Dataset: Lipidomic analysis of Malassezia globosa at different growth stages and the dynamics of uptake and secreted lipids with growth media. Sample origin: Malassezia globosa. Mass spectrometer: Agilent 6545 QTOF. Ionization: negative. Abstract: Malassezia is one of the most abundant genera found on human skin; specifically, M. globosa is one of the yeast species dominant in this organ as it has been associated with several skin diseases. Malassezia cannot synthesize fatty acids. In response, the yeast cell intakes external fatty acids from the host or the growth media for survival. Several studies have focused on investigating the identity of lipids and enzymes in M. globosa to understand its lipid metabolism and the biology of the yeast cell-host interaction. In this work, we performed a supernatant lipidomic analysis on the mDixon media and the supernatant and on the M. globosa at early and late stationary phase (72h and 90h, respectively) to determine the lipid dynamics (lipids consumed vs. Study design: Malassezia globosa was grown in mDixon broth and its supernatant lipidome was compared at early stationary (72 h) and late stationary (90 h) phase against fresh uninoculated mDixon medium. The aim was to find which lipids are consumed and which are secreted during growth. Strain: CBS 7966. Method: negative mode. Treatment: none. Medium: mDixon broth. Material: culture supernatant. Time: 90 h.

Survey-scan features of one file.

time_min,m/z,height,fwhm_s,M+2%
15.01,218.052,1.1e3,5,-
15.02,116.929,1.2e3,3,-
15.02,123.902,1.5e3,4,-
15.07,263.035,1.0e3,5,-
15.07,119.026,1.4e3,3,-
15.08,186.956,1.3e3,2,-
15.09,105.017,1.7e3,2,-
15.09,231.013,1.2e3,15,-
15.11,113.003,2.4e3,9,-
15.11,990.235,1.1e3,5,-
15.12,532.320,1.2e3,3,-
15.12,415.321,1.1e3,14,-
15.12,245.030,1.1e3,7,-
15.13,235.023,1.5e3,4,-
15.13,991.234,1.0e3,4,-
15.13,156.014,1.5e3,13,-
15.13,473.312,1.3e3,10,-
15.13,161.024,1.2e3,3,-
15.13,607.459,1.1e3,8,-
15.13,309.175,1.0e3,4,-
15.13,989.233,1.0e3,5,-
15.14,247.025,1.5e3,5,-
15.14,311.170,2.5e3,8,-
15.14,530.321,2.2e3,3,-
15.14,337.206,1.8e3,2,-
15.14,262.039,1.1e3,2,-
15.14,219.011,1.0e3,15,-
15.15,186.007,2.1e3,7,-
15.15,133.010,2.8e3,18,-
15.15,293.179,1.9e3,11,-
15.15,471.382,1.0e3,10,-
15.16,218.031,1.6e3,8,-
15.16,218.015,1.3e3,6,-
15.17,417.323,2.1e3,10,-
15.17,339.201,2.3e3,13,-
15.17,104.997,2.2e3,12,-
15.17,451.294,1.7e3,10,-
15.17,207.010,1.3e3,14,-
15.18,1176.782,1.1e3,9,-
15.18,191.016,1.6e3,8,-
15.19,220.028,1.2e3,3,-
15.19,561.491,1.8e3,7,-
15.19,729.618,1.3e3,11,-
15.19,503.322,1.0e3,10,-
15.20,265.149,1.3e3,3,-
15.20,129.021,2.2e3,10,-
15.20,148.008,1.3e3,10,-
15.20,221.009,1.2e3,1,-
15.21,190.019,1.7e3,4,-
15.22,1027.162,1.5e3,9,-
15.22,239.059,1.1e3,7,-
15.22,1025.164,1.5e3,9,-
15.23,557.368,1.1e3,6,-
15.24,160.011,1.1e3,4,-
15.25,1026.163,1.8e3,7,-
15.26,104.021,1.2e3,2,-
15.27,1028.163,1.1e3,10,-
15.29,159.022,1.3e3,19,-
15.30,177.016,1.2e3,9,-
15.30,170.833,1.4e3,4,-
15.32,206.014,1.2e3,5,-
15.34,145.049,1.0e3,2,-
15.34,128.999,1.2e3,5,-
15.37,201.055,9.9e2,4,-
15.37,173.009,1.4e3,1,-
15.39,105.017,1.5e3,5,-
15.40,221.024,1.0e3,9,-
15.40,335.012,1.2e3,2,-
15.44,128.999,1.7e3,8,-
15.44,112.007,1.5e3,4,-
15.44,102.005,1.2e3,3,-
15.45,172.830,1.3e3,13,-
15.47,175.874,1.3e3,2,-
15.48,461.330,1.2e3,5,-
15.49,176.019,1.3e3,2,-
15.50,233.009,2.5e3,18,-
15.50,174.024,1.3e3,6,-
15.53,173.011,1.1e3,12,-
15.54,142.925,1.3e3,1,-
15.55,177.002,1.2e3,10,-
15.56,128.001,1.4e3,4,-
15.58,125.900,1.2e3,2,-
15.58,221.024,1.5e3,1,-
15.59,233.029,1.0e3,8,-
15.60,459.315,1.1e3,13,-
15.60,245.029,1.1e3,7,-
15.62,876.147,2.0e3,6,-
15.62,875.147,2.2e3,5,-
15.62,877.146,2.0e3,5,-
15.62,1028.192,1.2e3,6,89
15.63,246.065,1.1e3,2,-
15.65,1241.282,1.2e3,5,-
15.67,218.031,1.5e3,4,-
15.68,132.923,1.9e3,23,-
15.68,313.078,1.5e3,2,-
15.68,1242.280,1.5e3,5,60
15.68,231.013,1.3e3,8,-
15.68,129.021,2.7e3,4,-
15.68,223.028,1.4e3,4,-
15.69,247.024,1.3e3,2,-
